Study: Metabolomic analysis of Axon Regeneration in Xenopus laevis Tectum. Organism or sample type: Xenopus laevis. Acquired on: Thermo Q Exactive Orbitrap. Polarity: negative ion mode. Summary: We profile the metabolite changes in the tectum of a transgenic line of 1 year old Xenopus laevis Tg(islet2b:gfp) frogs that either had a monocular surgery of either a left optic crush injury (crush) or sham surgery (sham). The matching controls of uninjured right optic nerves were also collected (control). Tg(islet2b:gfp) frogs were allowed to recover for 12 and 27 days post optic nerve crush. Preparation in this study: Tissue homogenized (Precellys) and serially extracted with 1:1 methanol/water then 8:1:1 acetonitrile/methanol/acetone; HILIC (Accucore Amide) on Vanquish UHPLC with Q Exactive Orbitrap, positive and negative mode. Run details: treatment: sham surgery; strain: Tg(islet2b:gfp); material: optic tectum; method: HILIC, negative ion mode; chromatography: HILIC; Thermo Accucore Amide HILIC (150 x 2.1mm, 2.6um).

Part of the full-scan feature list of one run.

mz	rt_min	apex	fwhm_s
216.854	4.98	1.3e5	25
134.891	4.98	1.1e5	9
135.030	4.98	6.2e4	10
195.905	4.98	6.1e4	39
173.094	4.98	3.8e4	6
135.897	4.98	3.8e4	6
166.835	5.00	1.4e5	10
150.886	5.00	1.4e5	20
84.008	5.00	8.3e4	16
210.842	5.00	6.8e4	18
208.845	5.00	5.0e4	15
152.883	5.02	1.3e5	19
130.050	5.02	1.3e5	6
174.886	5.02	5.2e4	24
164.839	5.04	3.8e5	4
168.836	5.04	4.5e4	5
217.854	5.04	3.8e4	37
169.833	5.05	5.2e5	14
210.061	5.05	5.2e5	9
160.841	5.05	5.0e5	7
142.928	5.05	4.7e5	5
307.990	5.05	4.3e5	8
218.093	5.05	3.2e5	9
165.837	5.05	3.1e5	21
169.863	5.05	3.1e5	16
138.889	5.05	3.0e5	10
84.950	5.05	2.9e5	8
163.840	5.05	2.7e5	18
189.931	5.05	2.4e5	13
172.083	5.05	2.4e5	14
179.892	5.05	1.9e5	16
216.854	5.05	1.5e5	6
114.933	5.05	1.0e5	69
167.834	5.05	1.0e5	20
256.050	5.05	9.3e4	8
189.921	5.05	8.8e4	9
297.734	5.05	8.0e4	7
118.926	5.05	6.1e4	39
250.112	5.05	6.0e4	12
135.030	5.05	5.9e4	8
373.897	5.05	4.9e4	15
350.037	5.05	4.3e4	7
295.736	5.05	4.3e4	10
299.731	5.05	3.9e4	7
308.990	5.05	3.8e4	7
343.886	5.05	3.6e4	5
234.820	5.05	3.6e4	15
316.890	5.05	3.3e4	31
169.834	5.07	3.1e5	4
104.953	5.07	5.7e4	27
102.956	5.09	1.8e5	21
134.896	5.11	6.1e5	12
162.838	5.11	3.7e5	6
138.889	5.11	2.6e5	5
189.931	5.11	2.5e5	13
134.897	5.11	2.3e5	4
194.103	5.11	2.2e5	6
209.068	5.11	1.6e5	14
133.923	5.11	1.1e5	8
136.107	5.11	1.1e5	6
146.927	5.11	1.0e5	13
318.019	5.11	7.4e4	9
235.084	5.11	5.3e4	9
174.088	5.11	5.2e4	8
199.809	5.11	4.7e4	5
381.161	5.11	4.6e4	9
160.841	5.12	2.5e5	4
226.816	5.12	3.4e4	14
153.868	5.14	6.0e5	4
108.901	5.14	3.5e5	6
130.928	5.14	5.5e4	8
114.016	5.17	7.0e5	17
102.956	5.17	2.1e5	4
130.050	5.17	1.1e5	53
184.831	5.17	7.8e4	21
316.723	5.17	3.8e4	21
256.767	5.17	3.6e4	21
132.953	5.19	3.5e4	9
258.764	5.21	4.5e4	17
315.834	5.21	3.3e4	18
110.898	5.23	4.0e5	15
135.075	5.23	3.4e5	9
112.895	5.23	6.2e4	25
182.834	5.23	6.2e4	23
286.854	5.23	4.8e4	16
118.930	5.24	6.0e5	23
114.016	5.24	5.4e5	5
104.953	5.24	9.7e4	7
129.962	5.24	6.0e4	9
212.921	5.24	6.0e4	21
202.892	5.24	4.3e4	20
120.928	5.24	4.2e4	18
276.825	5.24	4.0e4	18
150.889	5.26	1.6e5	17
140.985	5.26	1.2e5	6
142.928	5.28	3.7e5	13
130.957	5.28	2.5e5	26
138.889	5.28	1.5e5	13
169.833	5.28	9.7e4	6
84.008	5.28	7.3e4	22
